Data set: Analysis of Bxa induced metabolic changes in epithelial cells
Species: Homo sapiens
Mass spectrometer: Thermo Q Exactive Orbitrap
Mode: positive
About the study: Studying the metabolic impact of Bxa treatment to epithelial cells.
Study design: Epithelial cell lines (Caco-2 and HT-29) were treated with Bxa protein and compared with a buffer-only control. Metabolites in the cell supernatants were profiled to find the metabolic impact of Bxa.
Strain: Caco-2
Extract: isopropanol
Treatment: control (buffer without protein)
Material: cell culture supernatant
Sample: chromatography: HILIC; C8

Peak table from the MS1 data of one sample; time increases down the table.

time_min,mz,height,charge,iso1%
8.99,362.886,3.6e4,-,-
8.99,298.042,3.0e4,-,-
8.99,259.937,2.3e4,-,-
8.99,185.023,1.9e4,-,-
9.00,152.947,1.1e5,-,-
9.00,344.876,7.6e4,1,7
9.00,412.863,4.4e4,-,-
9.01,282.905,2.0e5,-,-
9.01,90.526,2.7e4,-,-
9.01,112.978,2.2e4,-,-
9.01,185.115,2.0e4,-,-
9.02,129.979,5.8e4,-,-
9.02,273.955,2.3e4,-,-
9.03,245.150,8.5e4,1,13
9.03,189.135,3.9e4,-,-
9.05,156.042,7.5e4,-,-
9.09,202.039,7.4e4,-,-
9.09,273.121,2.2e4,-,-
9.09,156.042,1.5e5,1,5
9.09,119.083,6.0e4,-,-
9.10,309.138,5.9e4,1,16
9.11,119.083,5.7e4,-,-
9.12,286.140,3.0e4,-,-
9.13,139.098,3.4e4,-,-
9.14,152.947,8.8e4,-,-
9.15,350.893,5.5e4,-,-
9.15,255.047,2.8e4,-,-
9.17,480.851,2.0e4,-,-
9.17,288.922,3.3e4,-,-
9.18,265.177,1.2e5,-,-
9.19,158.027,1.1e5,-,-
9.19,296.046,6.1e4,-,-
9.19,220.935,5.6e4,-,-
9.20,152.071,4.0e4,1,11
9.20,418.880,2.4e4,-,-
9.21,74.096,1.0e5,1,6
9.21,151.035,8.8e4,-,-
9.22,228.196,3.5e4,1,17
9.22,185.115,1.9e4,-,-
9.23,119.090,8.0e4,-,-
9.23,152.947,7.3e4,-,-
9.24,203.081,1.1e5,-,-
9.24,278.978,6.7e4,-,-
9.24,320.005,3.7e4,-,-
9.24,430.918,2.0e4,-,-
9.24,130.159,1.9e4,-,-
9.24,127.123,1.9e4,-,-
9.24,158.027,1.1e5,-,-
9.24,263.013,6.2e4,1,8
9.25,296.989,2.7e4,-,-
9.25,284.995,1.9e4,-,-
9.25,163.133,1.3e5,-,-
9.25,300.960,2.5e4,-,-
9.25,250.178,2.5e4,1,14
9.26,132.102,1.6e5,-,-
9.26,74.096,9.3e4,-,-
9.26,309.138,2.7e4,-,-
9.28,367.183,1.7e5,1,14
9.28,197.101,9.5e4,-,-
9.28,264.143,2.7e4,-,-
9.28,144.102,9.5e4,-,-
9.28,158.092,7.6e4,-,-
9.29,343.024,3.9e4,-,-
9.30,437.258,1.2e5,1,17
9.30,116.071,9.7e4,-,-
9.30,281.054,5.1e4,1,9
9.30,132.077,5.0e4,-,-
9.31,130.097,1.4e5,-,-
9.32,241.061,4.0e4,1,9
9.32,213.066,2.6e4,-,-
9.32,158.092,1.7e5,1,5
9.32,561.290,5.7e4,1,21
9.33,387.178,1.0e5,1,12
9.33,157.108,5.4e4,-,-
9.33,213.075,2.7e4,-,-
9.33,545.325,6.3e4,1,17
9.33,339.149,4.1e4,1,14
9.33,697.454,2.4e4,1,35
9.34,523.343,1.2e5,1,20
9.34,203.081,7.0e4,-,-
9.34,243.094,3.9e4,-,-
9.34,735.401,2.1e4,-,-
9.34,130.097,1.6e5,1,6
9.34,179.090,5.3e4,1,8
9.34,350.228,4.2e4,-,-
9.34,260.075,3.4e4,-,-
9.34,719.436,2.7e4,1,27
9.34,277.082,2.0e4,-,-
9.35,219.083,3.4e4,-,-
9.35,409.160,2.5e4,-,-
9.35,583.272,2.3e4,-,-
9.36,110.071,1.0e5,-,-
9.36,363.247,2.4e4,-,-
9.38,176.116,1.9e5,-,-
9.38,322.155,2.9e4,1,18
9.38,542.247,2.5e4,1,19
9.39,368.136,3.0e4,1,14
9.39,148.043,2.6e4,-,-
9.40,175.115,7.6e4,-,-
9.40,409.205,4.9e4,-,-
9.40,152.071,2.4e4,-,-
9.41,178.059,1.6e5,-,-
9.41,156.073,1.9e4,-,-
9.41,352.171,1.9e4,-,-
9.42,74.096,6.6e4,-,-
9.43,304.138,1.2e5,-,-
9.43,607.269,5.0e4,1,23
9.44,349.094,2.9e4,1,15
9.45,262.011,4.4e4,-,-
9.45,304.640,2.5e4,2,21
9.45,240.029,1.7e5,-,-
9.45,245.150,5.7e4,1,13
9.46,156.073,3.5e4,-,-
9.46,326.114,2.1e4,-,-
9.47,111.055,4.6e4,-,-
9.47,217.050,3.8e4,-,-
9.47,610.268,3.6e4,1,29
9.48,130.086,1.3e5,-,-
9.48,221.124,5.4e4,-,-
9.48,200.041,5.0e4,-,-
9.48,117.074,2.0e4,-,-
9.49,143.997,1.2e5,-,-
9.49,628.279,2.9e4,1,24
9.49,571.257,5.7e4,1,20
9.50,157.074,5.6e4,1,7
9.50,70.065,2.6e4,-,-
9.51,115.087,1.3e5,1,5
9.51,169.133,6.2e4,1,10
9.51,340.130,3.4e4,1,18
9.51,333.128,2.0e4,-,-
9.54,514.726,3.0e4,2,50
9.54,692.269,2.3e4,1,33
9.55,148.110,1.2e5,1,6
9.55,486.235,5.0e4,1,20
9.55,430.682,4.0e4,2,39
9.55,194.033,3.9e4,-,-
9.55,441.674,3.3e4,-,-
9.55,530.199,3.1e4,-,-
9.55,112.076,3.0e4,-,-
9.55,522.709,2.7e4,2,48
9.55,518.728,1.9e4,-,-
9.56,488.262,1.7e5,2,42
9.56,191.077,1.6e5,1,6
9.56,521.235,1.5e5,-,-
9.56,415.210,9.0e4,-,-
9.56,293.219,7.3e4,1,14
9.56,683.305,7.0e4,1,31
9.56,185.069,6.9e4,-,-
9.56,359.165,6.9e4,1,14
9.56,623.377,6.5e4,-,-
9.56,404.219,4.6e4,2,30
9.56,508.217,4.2e4,1,22
9.56,477.773,3.9e4,-,-
9.56,353.148,3.9e4,1,13
9.56,580.289,3.3e4,-,-
9.56,503.735,3.2e4,2,43
9.56,602.270,3.0e4,-,-
9.56,315.188,2.9e4,-,-
9.56,507.737,2.9e4,-,-
9.56,492.745,2.4e4,2,50
9.56,686.314,1.9e4,2,60
9.56,331.166,1.8e5,1,12
9.56,510.244,1.3e5,2,43
9.56,645.359,1.2e5,1,27
9.56,315.201,7.3e4,1,13
9.56,689.322,7.0e4,1,28
9.56,661.324,4.3e4,1,33
9.56,337.183,4.3e4,-,-
9.56,591.279,3.2e4,2,45
9.56,511.718,3.0e4,2,54
9.56,525.717,3.0e4,2,51
9.56,569.297,2.5e4,2,45
9.56,215.088,2.3e4,-,-
9.56,606.752,2.2e4,-,-
9.57,426.201,9.5e4,2,40
9.57,499.755,7.0e4,2,68
9.57,518.227,5.3e4,1,18
9.57,101.107,2.5e4,-,-
9.57,496.245,2.1e4,2,45
9.57,302.183,2.0e4,-,-
9.57,189.135,1.7e5,-,-
9.57,667.341,1.0e5,1,28
9.57,507.236,4.7e4,1,19
9.57,437.192,4.4e4,2,34
9.57,521.737,3.4e4,2,74
9.57,440.200,3.2e4,2,41
9.57,415.711,3.1e4,-,-
9.57,515.219,2.7e4,-,-
9.57,559.246,2.6e4,-,-
9.57,226.086,2.4e4,-,-
9.57,527.252,2.2e4,1,25
9.57,429.209,2.1e4,2,45
9.57,203.150,2.0e4,-,-
9.57,602.772,2.0e4,-,-
9.58,541.236,4.4e4,1,25
9.58,418.218,2.5e4,2,36
9.58,605.279,2.3e4,2,59
9.60,198.185,2.1e5,-,-
9.61,175.114,2.2e4,-,-
9.61,144.102,1.6e5,1,6
9.61,227.137,2.4e4,-,-
9.62,156.081,2.2e4,-,-
9.63,309.166,2.7e4,-,-
9.63,221.150,1.9e4,-,-
9.64,291.185,6.1e4,-,-
9.65,84.960,8.7e4,-,-
9.65,366.151,1.9e4,2,39
9.66,131.090,1.2e5,-,-
9.66,388.177,4.8e4,2,39
9.66,246.156,2.2e4,-,-
9.66,175.114,2.3e4,-,-
9.67,196.170,2.0e5,-,-
9.67,203.139,5.3e4,1,12
9.67,170.092,2.1e4,-,-
9.67,132.102,1.5e5,-,-
9.67,131.090,1.0e5,-,-
9.69,458.690,1.9e4,-,-
9.69,175.114,2.0e4,-,-
9.70,253.047,3.7e4,-,-
9.70,184.986,2.1e4,-,-
9.70,143.997,8.5e4,-,-
9.70,191.139,7.9e4,1,9
9.70,147.077,3.3e4,-,-
9.71,84.960,1.2e5,-,-
9.71,74.096,8.0e4,-,-
9.73,163.133,1.2e5,-,-
9.73,203.081,1.1e5,-,-
9.73,188.139,2.9e4,-,-
9.73,255.944,2.2e4,-,-
9.73,292.198,4.0e4,-,-
9.73,296.046,3.1e4,-,-
9.74,170.081,1.6e5,-,-
9.74,144.048,1.1e5,-,-
9.74,178.059,1.1e5,-,-
9.74,158.027,9.8e4,-,-
9.74,232.140,2.2e4,-,-
9.75,167.013,8.0e4,1,8
9.75,325.161,2.6e4,1,17
9.77,266.110,1.3e5,-,-
9.77,148.043,2.0e4,-,-
9.78,145.051,4.1e4,-,-
9.81,266.103,4.1e4,-,-
9.81,265.378,2.1e4,-,-
9.81,173.453,2.0e4,-,-
9.82,145.051,1.3e5,-,-
9.82,146.043,8.2e4,1,8
9.82,264.847,2.6e4,-,-
9.82,266.459,2.5e4,-,-
9.83,81.045,5.0e4,-,-
9.83,263.775,2.6e4,-,-
9.83,163.098,4.6e4,-,-
9.83,382.191,3.2e4,1,22
9.83,265.374,2.6e4,-,-
9.83,565.194,1.9e4,-,-
9.84,178.086,7.2e4,1,8
9.84,74.096,5.5e4,-,-
9.84,123.068,4.4e4,-,-
9.84,161.128,1.2e5,-,-
9.86,267.127,1.9e4,-,-
9.87,170.118,6.3e4,1,13
9.87,161.128,2.0e5,-,-
9.89,266.110,1.5e5,-,-
9.89,74.096,7.5e4,-,-
9.91,467.695,9.2e4,2,44
9.91,458.690,4.6e4,2,42
9.92,241.155,1.1e5,1,14
9.92,84.960,9.2e4,-,-
9.93,388.177,2.5e4,-,-
9.95,204.147,3.4e4,-,-
9.96,158.027,1.1e5,-,-
9.96,249.096,4.2e4,1,11
9.97,152.071,2.2e4,-,-
9.98,203.081,1.1e5,-,-
9.98,84.960,9.8e4,-,-
9.98,74.096,9.4e4,-,-
10.00,203.081,1.1e5,-,-
10.01,147.113,1.4e5,-,-
10.01,184.986,2.3e4,-,-
10.03,171.149,1.1e5,-,-
10.03,510.194,3.3e4,2,41
10.03,282.905,2.9e4,-,-
10.04,130.086,8.7e4,-,-
10.04,163.133,1.4e5,-,-
10.05,203.081,1.2e5,-,-
10.06,74.096,9.0e4,-,-
10.06,130.086,8.0e4,-,-
10.07,178.086,3.1e4,1,15
10.07,84.960,9.9e4,-,-
10.08,163.133,1.4e5,-,-
10.08,122.071,1.2e5,-,-
10.09,147.113,1.1e5,-,-
10.10,330.300,2.4e4,-,-
10.10,170.081,1.7e5,-,-
10.10,526.432,2.4e4,-,-
10.11,203.081,1.2e5,-,-
10.12,132.102,1.4e5,-,-
10.12,158.027,1.3e5,-,-
10.12,143.997,8.0e4,-,-
10.13,163.133,1.4e5,-,-
10.13,84.960,9.0e4,-,-
10.13,482.405,2.7e4,-,-
10.14,289.293,5.1e4,-,-
10.14,74.096,9.6e4,-,-
10.14,128.071,4.7e4,-,-
10.15,170.081,1.7e5,-,-
10.16,316.321,9.4e4,1,22
10.16,162.076,5.0e4,-,-
10.16,132.102,1.5e5,-,-
10.16,158.027,1.2e5,-,-
10.16,143.997,8.1e4,-,-
10.18,170.081,1.7e5,-,-
10.18,262.180,3.1e4,-,-
10.18,158.027,1.3e5,-,-
10.18,123.080,2.0e4,-,-
10.19,124.087,2.7e4,-,-
10.20,132.102,1.5e5,-,-
10.20,220.935,4.1e4,-,-
10.22,203.081,1.1e5,-,-
10.22,156.077,9.7e4,-,-
10.22,84.960,8.7e4,-,-
10.23,143.997,7.9e4,-,-
10.23,152.947,3.0e4,-,-
10.24,158.027,1.2e5,-,-
10.24,288.922,4.3e4,-,-
10.25,618.993,1.9e4,-,-
10.26,143.997,7.9e4,-,-
10.26,163.133,1.5e5,-,-
10.26,158.027,1.2e5,-,-
10.27,296.046,7.5e4,-,-
10.28,223.988,2.6e4,-,-
10.28,438.379,2.3e4,-,-
10.29,132.102,1.4e5,-,-
10.29,86.096,6.2e4,-,-
10.29,120.081,1.9e4,-,-
10.30,158.027,1.2e5,-,-
10.30,228.196,4.3e4,-,-
10.31,74.096,1.0e5,-,-
10.31,144.982,5.3e4,-,-
10.31,166.086,4.1e4,-,-
10.32,100.112,2.1e4,-,-
10.32,226.952,1.9e4,-,-
10.32,170.081,1.6e5,-,-
10.32,491.247,2.4e4,1,27
10.33,132.102,1.4e5,-,-
10.33,162.076,5.5e4,1,9
10.34,203.081,1.2e5,-,-
10.34,158.027,1.2e5,-,-
10.35,175.119,1.6e5,-,-
10.36,170.092,1.4e5,-,-
10.37,132.102,1.3e5,-,-
10.37,357.161,4.1e4,2,30
10.38,147.113,5.8e4,-,-
10.39,425.199,2.6e4,-,-
10.39,156.077,9.9e4,-,-
10.39,176.092,4.0e4,1,11
10.39,155.123,2.7e4,2,23
10.40,407.188,2.8e4,-,-
10.40,666.226,2.2e4,-,-
10.41,604.255,6.9e4,-,-
10.42,602.289,1.1e5,1,21
10.42,292.643,8.9e4,-,-
10.43,252.144,3.9e4,1,11
10.43,203.081,9.8e4,-,-
10.44,307.653,7.9e4,1,7
10.45,132.102,1.2e5,-,-
10.46,203.081,9.1e4,-,-
10.46,308.155,2.0e4,-,-
10.47,596.289,2.8e4,1,30
10.47,614.300,3.9e4,-,-
10.48,163.133,1.3e5,-,-
10.48,177.123,3.1e4,-,-
10.49,158.027,1.2e5,-,-
10.49,203.081,1.0e5,-,-
10.49,74.096,7.9e4,-,-
10.49,298.648,2.8e4,-,-
10.49,198.124,2.0e4,-,-
10.50,302.149,1.9e4,-,-
10.50,113.107,2.5e4,-,-
10.53,158.027,1.1e5,-,-
10.53,203.081,1.0e5,-,-
10.53,544.247,3.5e4,-,-
10.53,156.077,7.9e4,-,-
10.53,344.143,4.6e4,-,-
10.54,141.959,5.6e4,-,-
10.54,362.118,4.0e4,1,7
10.54,175.144,1.0e5,-,-
10.54,707.265,2.4e4,-,-
10.55,74.096,7.1e4,-,-
10.55,163.133,1.3e5,-,-
10.55,258.117,2.0e4,-,-
10.56,104.107,7.8e4,-,-
10.57,685.283,1.6e5,1,29
10.58,429.197,2.7e4,2,47
10.58,557.749,2.1e4,2,50
10.58,537.195,1.6e5,1,17
10.58,296.066,1.1e5,1,10
10.58,104.107,1.1e5,1,6
10.58,515.213,3.0e4,-,-
10.59,342.063,2.5e4,-,-
10.62,158.027,1.1e5,-,-
